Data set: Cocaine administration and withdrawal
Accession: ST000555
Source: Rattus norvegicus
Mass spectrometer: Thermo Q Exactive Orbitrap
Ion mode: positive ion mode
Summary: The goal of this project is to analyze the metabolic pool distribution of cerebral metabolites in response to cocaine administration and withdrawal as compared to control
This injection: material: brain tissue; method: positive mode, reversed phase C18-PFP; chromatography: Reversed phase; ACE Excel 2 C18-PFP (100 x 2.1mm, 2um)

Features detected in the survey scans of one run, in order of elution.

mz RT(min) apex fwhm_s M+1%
259.3 5.13 4.7e4 3 -
236.1 5.13 4.4e4 4 -
428.4 5.13 4.1e4 3 -
327.2 5.13 3.9e4 6 -
276.1 5.13 3.8e4 9 -
345.1 5.13 3.6e4 4 -
595.3 5.13 3.6e4 3 -
346.3 5.14 1.2e5 2 34
383.2 5.14 5.9e4 2 -
669.3 5.14 3.6e4 2 -
575.2 5.14 3.5e4 3 -
377.2 5.14 3.2e4 3 -
384.2 5.14 3.2e4 4 -
322.3 5.15 3.1e4 3 -
535.6 5.15 2.9e4 3 -
331.4 5.15 8.1e4 3 -
466.2 5.15 5.1e4 2 -
320.1 5.15 4.8e4 3 -
119.1 5.15 3.5e4 29 -
321.2 5.15 3.3e4 3 -
574.2 5.15 3.1e4 3 -
213.1 5.15 3.1e4 12 -
297.2 5.16 6.6e4 3 -
343.1 5.16 5.1e4 4 -
294.1 5.16 3.7e4 3 -
235.2 5.17 6.9e4 3 -
611.5 5.17 3.8e4 3 -
617.5 5.17 3.2e4 3 64
426.1 5.17 9.0e4 2 -
342.0 5.17 7.9e4 2 -
642.3 5.17 7.5e4 2 44
533.6 5.17 5.3e4 3 43
203.1 5.17 4.1e4 23 -
679.6 5.17 3.5e4 2 -
198.2 5.18 1.0e5 11 -
456.5 5.18 4.1e4 2 -
457.4 5.18 3.2e4 3 -
249.2 5.18 3.2e4 4 -
231.1 5.18 2.9e4 7 -
610.1 5.18 2.9e4 6 -
